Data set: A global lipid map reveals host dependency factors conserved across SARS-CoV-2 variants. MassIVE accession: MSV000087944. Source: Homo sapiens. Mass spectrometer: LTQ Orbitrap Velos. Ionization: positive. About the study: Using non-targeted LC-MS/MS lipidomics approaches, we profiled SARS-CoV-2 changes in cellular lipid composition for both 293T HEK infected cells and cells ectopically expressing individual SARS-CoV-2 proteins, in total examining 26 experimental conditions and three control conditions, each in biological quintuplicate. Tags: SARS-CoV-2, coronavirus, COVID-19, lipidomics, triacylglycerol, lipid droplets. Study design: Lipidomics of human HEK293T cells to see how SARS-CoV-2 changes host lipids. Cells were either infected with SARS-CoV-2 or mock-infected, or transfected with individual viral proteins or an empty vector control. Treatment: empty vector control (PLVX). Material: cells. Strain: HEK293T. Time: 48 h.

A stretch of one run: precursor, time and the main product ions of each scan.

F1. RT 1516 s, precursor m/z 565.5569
125.1278,7
127.0934,21
137.1645,6
141.1108,46
155.1838,27
183.2100,29
193.2137,5
197.2154,15
211.1930,9
221.1804,4
239.2077,25
252.1075,3
253.2323,50
263.2847,3
267.2628,2
281.2883,20
291.2906,53
293.1300,2
297.2777,65
298.3046,2
307.8681,7
309.2686,100
310.0958,2
313.2858,2
325.3685,3
477.1508,3
548.5466,4

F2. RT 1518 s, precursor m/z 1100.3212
341.0413,25
355.1462,22
437.0665,42
462.8915,48
464.2831,17
495.3992,40
523.3469,17
549.9852,13
577.6224,59
605.5380,37
606.6311,44
636.4175,16
749.6080,14
790.7185,25
812.6021,26
843.7123,17
848.2082,15
874.9782,14
884.4701,14
894.7638,50
933.1110,16
981.0414,45
1039.6334,21
1040.8898,100
1041.5198,22
1076.0585,70
1076.9042,45
1082.2656,16

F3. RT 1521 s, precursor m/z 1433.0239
463.4025,29
586.3151,11
629.7059,19
679.2443,12
703.6120,43
778.2197,54
839.3101,13
840.3569,8
844.5082,39
849.3606,55
853.7014,46
854.3193,38
857.2809,100
858.4042,18
864.5071,10
867.4323,30
868.5942,23
871.3942,33
873.0004,11
883.5103,23
886.7460,18
962.7936,21
1065.8730,9
1088.7953,17
1098.6119,32
1401.0359,26
1406.4276,30
1415.0176,49

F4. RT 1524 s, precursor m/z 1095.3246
310.3148,33
450.4845,29
494.4318,39
499.5189,52
557.5499,39
558.5131,31
589.7062,36
606.1386,37
704.6830,32
717.5162,52
735.4329,46
787.7522,34
819.9522,25
882.7369,26
901.7147,51
925.8699,27
939.1782,26
947.8663,51
953.9280,41
957.7931,59
1024.4393,43
1036.9767,50
1037.7646,51
1048.9440,41
1051.8743,45
1076.0896,67
1077.9567,27
1079.8147,100

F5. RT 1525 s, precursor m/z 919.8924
268.3002,9
338.3057,16
369.3477,100
605.5986,79
919.8918,9

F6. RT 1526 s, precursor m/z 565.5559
113.0650,10
141.1379,8
155.1989,5
169.1631,16
183.1782,11
197.1751,7
207.0965,3
239.1346,10
253.2961,18
257.2080,5
281.3183,68
282.3262,12
291.3646,26
297.3245,21
309.3099,100
310.3221,15
313.2277,2
325.4006,2
327.3717,24
380.2655,2
407.4442,4
425.2780,3
483.2728,5
505.3372,4
507.4953,3
537.6899,5
547.6239,36
548.5934,9

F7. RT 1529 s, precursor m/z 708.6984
253.1753,12
260.1957,32
303.2470,56
341.1217,15
353.3197,80
358.2970,24
361.1595,8
409.3253,21
415.2863,75
461.4001,16
481.4470,11
540.5309,26
572.2316,24
584.4387,8
592.7684,86
603.3224,17
623.4265,35
626.0688,14
632.5099,72
648.3541,41
650.6841,100
651.5515,49
652.2386,7
672.5953,9
676.7053,25
681.9730,14
690.6539,60
691.5511,30

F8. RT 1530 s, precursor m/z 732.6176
102.9849,15
120.9955,58
184.0736,100
193.0167,11
552.9526,2
672.6275,48
674.6329,16

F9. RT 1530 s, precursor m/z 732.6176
184.0148,3
445.2208,3
463.3203,7
672.6926,24
674.7139,10
714.6377,35
715.6091,100

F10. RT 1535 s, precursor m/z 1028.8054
468.1408,5
477.6583,3
504.3885,31
522.4146,8
590.7216,5
683.6114,17
690.4534,6
727.4424,3
746.7270,14
756.8754,3
764.6331,100
774.5547,3
844.8889,9
845.8119,11
854.8821,5
887.7916,4
895.8610,4
960.9290,5
968.8309,26
969.7022,9
970.5932,4
982.7602,6
986.8474,4
991.9495,3
998.8957,17
1010.8030,14
1011.9787,4
1013.7873,6

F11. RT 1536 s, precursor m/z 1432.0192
547.5873,21
597.2968,39
824.2462,14
831.4712,13
839.6252,47
842.0677,40
843.5256,15
853.5652,100
855.5272,18
857.5338,32
867.5695,48
871.4922,8
872.8351,11
878.8636,40
879.5870,58
882.0076,13
882.6819,48
883.7394,50
921.5702,40
1055.7653,5
1178.0537,14
1189.7770,29
1277.4576,15
1374.2595,29
1388.0812,25
1414.0521,55

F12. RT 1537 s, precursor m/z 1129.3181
149.0450,76
167.0549,30
221.0842,73
222.0867,22
225.0428,95
226.0441,17
239.0954,76
240.0969,23
281.0517,31
282.0542,13
285.0107,46
286.0099,17
299.0612,80
300.0620,33
341.0184,36
342.0211,11
344.9767,14
355.0700,88
356.0697,34
359.0285,100
360.0306,34
400.9869,17
415.0354,35
416.0406,10
418.9991,12
429.0914,24
430.0912,20
913.3585,8

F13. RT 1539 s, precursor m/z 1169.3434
411.3945,26
763.7093,56
793.7040,8
870.3141,5
887.8749,31
1035.9696,14
1052.2074,49
1094.1272,22
1104.9773,13
1111.1161,13
1152.2859,100
1152.9023,38

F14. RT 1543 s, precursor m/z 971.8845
634.6581,3
840.9370,4
895.9150,5
939.9359,100
940.9078,60
953.9626,4
954.9423,3

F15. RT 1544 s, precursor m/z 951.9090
132.0658,4
268.3000,8
269.3036,6
338.3054,13
339.3089,14
340.3125,5
399.3586,76
400.3618,100
401.3646,35
605.5989,19
606.6017,68
607.6052,72
951.9131,8

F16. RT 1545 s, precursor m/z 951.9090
268.2814,3
269.2387,3
399.3611,55
400.3371,72
401.3216,27
605.6262,31
606.6270,99
607.6133,100
933.9483,2

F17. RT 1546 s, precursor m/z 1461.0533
561.6252,28
577.5424,12
589.5955,35
839.5522,21
848.6307,22
853.4298,79
854.5038,45
858.5232,27
860.6307,11
864.6670,15
867.5447,47
868.5750,43
871.5432,83
872.4429,49
883.4835,18
884.5288,45
885.6078,100
886.5522,95
896.6483,13
898.8213,17
899.6115,23
900.8455,24
1178.8940,16
1197.8989,19
1204.6914,14
1206.9624,12
1372.7286,18
1443.3701,19

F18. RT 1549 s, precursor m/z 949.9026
132.0656,3
146.9818,8
268.3000,7
338.3054,16
399.3581,100
605.5980,77
744.6942,3
766.6766,6
890.6699,2
949.9014,4

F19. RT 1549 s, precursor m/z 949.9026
399.4229,41
605.8694,100
766.6915,3
890.6838,14

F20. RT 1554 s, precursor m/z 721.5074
184.0349,59
185.1017,11
338.3005,8
342.3857,10
397.2729,79
437.1896,16
438.2784,10
448.2543,8
450.4432,8
463.8152,11
465.3047,9
481.3535,13
580.7448,22
595.2041,13
597.3645,13
601.5333,9
639.0569,16
645.7887,10
653.2594,8
656.3710,9
661.0933,19
661.9515,11
663.4694,38
675.2733,13
685.4719,13
702.7665,61
703.6912,100
704.6122,54

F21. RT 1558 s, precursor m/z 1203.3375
149.0450,70
150.0456,10
167.0556,37
221.0845,63
222.0850,21
225.0430,65
226.0441,19
239.0950,59
240.0975,19
281.0520,35
282.0526,17
285.0102,49
286.0122,12
299.0618,100
300.0643,22
341.0195,19
344.9771,16
355.0701,68
356.0724,32
359.0287,94
360.0294,31
415.0399,21
416.0398,16
418.9981,14
429.0900,12
476.0058,11
558.6758,9
676.6030,9

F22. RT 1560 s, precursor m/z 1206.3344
149.0445,75
151.0423,23
167.0560,24
221.0843,79
222.0860,28
223.0821,36
225.0426,80
226.0444,28
227.0411,29
239.0957,82
241.0926,24
281.0518,37
282.0530,29
283.0487,31
285.0111,32
299.0620,100
300.0637,44
301.0604,45
343.0159,25
355.0698,69
356.0722,36
357.0690,43
359.0295,53
360.0281,38
361.0270,63
417.0396,24
440.4360,22
1140.2954,23

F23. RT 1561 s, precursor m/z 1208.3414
134.1409,100
134.1512,20
1178.2781,21
1192.2568,43
1193.2607,62
1194.2843,21
1206.7721,16

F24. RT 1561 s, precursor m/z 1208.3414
251.0025,10
267.0117,14
281.0382,28
282.0797,24
283.0761,36
284.0814,12
328.0181,14
341.0562,28
342.0828,16
343.0433,48
344.0612,22
355.0685,34
356.1517,42
357.1693,60
358.1074,14
359.1339,27
417.2108,16
429.1730,44
430.1882,45
431.1147,100
432.1023,39
433.1455,34
503.1221,19
504.2459,20
505.1776,34
506.1593,30
507.2183,27
508.2721,15

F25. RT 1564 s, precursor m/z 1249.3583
355.3286,71
553.3688,35
564.1055,28
618.3867,54
638.3821,28
821.5917,47
893.7838,38
911.8569,59
922.8989,38
966.5861,64
1046.6093,40
1091.7516,10
1113.2310,84
1141.8408,6
1159.8668,95
1189.1044,56
1192.9019,95
1203.9917,100
1206.3853,13
1208.9191,38
1213.8882,40
1216.4868,78
1218.8604,100
1231.8962,88

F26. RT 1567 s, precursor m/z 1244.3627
420.4410,20
537.9996,17
544.4306,28
572.3919,40
621.3671,29
897.6791,29
903.3774,21
905.4426,16
912.8881,25
962.6820,18
1041.7108,18
1046.6847,19
1052.7701,28
1085.6597,16
1164.3132,26
1167.8345,20
1182.7592,37
1185.5936,19
1186.8588,29
1187.5846,22
1188.6348,38
1210.4030,56
1211.0402,25
1212.9622,23
1214.3712,19
1227.3599,22
1228.0657,100
1228.9326,78

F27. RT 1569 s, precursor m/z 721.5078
184.0707,57
185.1647,16
338.3826,10
364.3860,13
380.2322,10
397.3589,34
437.2819,58
439.2511,13
449.4918,11
463.5393,11
465.4764,18
469.4291,12
492.4789,13
576.7347,12
579.7783,10
580.6780,10
595.5320,28
597.5852,18
623.6506,22
639.2116,37
647.5955,16
652.9139,21
660.9581,16
661.6857,40
663.6793,23
686.1905,10
702.8696,100
703.8295,44

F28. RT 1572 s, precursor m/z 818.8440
268.3296,40
551.6217,100
552.2558,60
605.6579,18
800.8780,2

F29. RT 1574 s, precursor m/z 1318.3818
529.3389,43
838.6101,100
969.9520,36
989.6951,22
1231.5736,61
1259.3132,26
1266.9674,55
1301.3765,11

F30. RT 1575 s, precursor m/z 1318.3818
418.7717,5
866.2311,19
884.7941,38
954.7853,56
979.9153,30
1005.8571,15
1017.9675,13
1177.1099,8
1181.7593,16
1185.7584,12
1196.8708,23
1215.1385,35
1227.7970,44
1258.4850,20
1283.0319,11
1288.7598,51
1300.0929,100
1302.8567,8

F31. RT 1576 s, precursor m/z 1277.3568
267.0896,6
268.0050,6
281.1135,25
282.1430,12
283.0163,3
299.1782,3
325.1790,8
327.0692,9
341.0418,27
342.1282,17
355.0525,100
356.0818,22
357.2143,16
415.1052,15
428.0605,7
429.0972,49
430.1541,26
431.1802,19
503.1388,28
504.2221,14
505.2234,6
577.9736,3
725.0231,3
727.2879,3
799.7637,5
946.2202,3
1242.7745,4
1243.7179,6

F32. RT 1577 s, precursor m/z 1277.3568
266.9998,13
281.0166,59
282.0951,7
325.0126,7
326.0024,4
326.9991,8
327.9832,4
329.3722,3
341.0136,48
342.1097,13
355.0385,100
356.0175,38
358.7692,3
369.0820,7
415.1033,14
416.1584,8
428.3966,3
429.0843,95
430.1835,43
503.0140,42
504.1508,42
577.0312,3
1020.4583,7
1021.4972,3
1238.6304,4
1240.1226,4
1240.9583,3
1243.8940,7

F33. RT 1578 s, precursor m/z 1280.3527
269.0542,10
281.0757,42
282.1034,20
283.1860,18
285.0927,13
325.1555,35
326.9504,23
328.0124,12
341.1142,36
343.1026,27
355.1268,100
356.1771,61
357.1657,52
417.1927,15
429.1053,69
430.2080,59
431.1311,64
432.1909,41
433.1697,22
503.2523,17
504.2928,30
505.1904,50
506.3238,15
507.1456,11
1244.2455,18
1245.2443,20
1246.3799,11
1266.2433,11

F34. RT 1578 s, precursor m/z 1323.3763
1071.5398,36
1263.9768,23
1268.2667,30
1278.6495,17
1283.0332,36
1295.7803,100
1320.7767,34

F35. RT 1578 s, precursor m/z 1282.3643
357.1665,100
358.1298,74

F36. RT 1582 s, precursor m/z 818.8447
268.2731,41
551.4721,75
552.1087,100
605.5945,17

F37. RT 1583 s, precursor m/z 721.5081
184.0378,55
338.3120,20
339.4017,12
366.3398,34
397.3550,34
435.4993,13
437.2129,51
461.5648,13
545.2783,20
575.6016,16
578.5826,16
581.6964,18
589.3599,27
595.3732,50
597.5742,14
605.1058,21
617.4717,22
620.9197,15
623.7781,26
633.6248,14
636.5385,18
639.4373,30
653.2656,27
661.2460,61
663.5098,31
693.9509,15
702.6125,57
703.7119,100

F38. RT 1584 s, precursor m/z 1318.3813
500.4193,47
943.6042,56
977.0472,47
1195.5011,100
1256.4427,10
1300.9648,14

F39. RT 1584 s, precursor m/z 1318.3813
767.3809,79
1132.9387,48
1219.1766,100
1221.7981,33
1254.4617,93
1266.7804,34
1300.1072,17
1301.0232,78

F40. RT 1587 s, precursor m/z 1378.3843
801.8104,20
808.5205,49
882.8649,22
945.9331,18
1075.2913,61
1109.3582,86
1120.2811,39
1150.0292,12
1247.1757,44
1251.6622,41
1284.2219,28
1289.7079,29
1293.9537,24
1319.5170,100
1321.6693,18
1329.4580,29
1333.7831,48
1341.8094,12
1343.0598,38
1348.6538,3
1361.2070,70

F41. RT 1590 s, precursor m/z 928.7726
478.4287,5
496.4750,3
616.7154,2
617.7533,2
627.5712,3
628.7562,2
643.6329,12
644.6292,7
645.5511,4
646.6371,5
671.7128,4
672.5252,11
674.6614,5
690.5698,8
745.9604,3
796.5665,5
868.6365,7
880.7446,4
893.8383,4
898.9023,4
910.6873,100
911.7425,32

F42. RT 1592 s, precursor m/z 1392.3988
676.9565,9
798.9368,9
1094.1232,2
1223.4459,7
1260.8459,14
1290.5178,16
1329.2642,16
1332.9446,25
1334.2740,14
1340.7985,20
1373.9044,42
1374.8672,100

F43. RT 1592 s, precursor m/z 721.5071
184.0510,81
240.3034,15
291.3334,16
338.3795,17
339.2607,14
347.2960,16
349.2401,17
397.3701,28
437.2527,32
453.2408,15
465.3880,19
563.2495,16
580.6813,36
581.4974,16
593.2774,23
595.4191,27
619.6478,17
623.6022,13
639.1590,32
661.3010,22
662.7204,22
663.4592,52
679.7731,15
691.9123,20
693.9139,29
702.9570,51
703.8038,100
704.5820,19

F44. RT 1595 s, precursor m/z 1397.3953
1080.2517,41
1144.7056,100
1175.3696,41
1343.3251,14

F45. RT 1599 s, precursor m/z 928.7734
323.2773,4
504.4390,9
608.6882,4
618.5113,5
628.5593,6
643.5627,11
644.4560,12
645.5230,7
646.6292,14
657.7356,6
664.6335,13
671.6067,12
672.5924,9
674.7394,5
690.6376,7
692.4821,12
796.7393,5
797.5411,4
812.5182,4
843.7036,4
854.9346,4
868.6930,11
869.8629,10
884.8860,4
898.9125,4
910.1765,17
910.8154,100
911.7711,34

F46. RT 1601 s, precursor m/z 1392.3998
610.6832,100
725.4236,19
951.0227,24
1109.6671,40
1115.9487,29
1324.9928,69
1332.9155,65
1335.4336,65
1342.6766,68
1346.3556,22
1351.1259,72
1355.5548,19
1375.4572,45
1376.2167,28

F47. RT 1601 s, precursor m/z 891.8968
268.3001,7
338.3057,13
341.3238,2
341.3528,100
605.5984,75
891.8980,5

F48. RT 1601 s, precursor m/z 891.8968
268.3190,5
605.6910,100
606.3001,45
767.7300,2

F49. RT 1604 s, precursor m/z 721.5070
184.0945,50
307.2527,11
314.3682,11
324.3675,10
338.3814,22
356.3840,9
363.4291,10
364.3961,20
365.4317,11
366.4402,19
382.4109,11
383.4040,18
397.3840,22
410.4643,16
437.3116,12
463.3892,11
597.6282,17
601.2637,17
623.6057,13
639.0565,18
661.5626,58
662.4782,19
663.7198,38
675.1872,11
684.7904,17
685.6362,10
702.6967,100
703.7861,53

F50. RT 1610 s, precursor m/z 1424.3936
294.7934,10
341.0600,4
400.9634,7
429.0795,35
429.7241,12
575.4600,21
803.4213,11
849.4210,100
875.4192,13
1283.8053,4
1374.3944,15
1406.6442,2

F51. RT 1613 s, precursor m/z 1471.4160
849.5522,69
866.5981,16
876.4420,12
877.4839,100
878.3682,14
880.6675,27
1187.7041,6
1188.9113,21
1215.9680,70
1389.7917,51
1427.2886,41
1443.7697,14
1451.4590,41
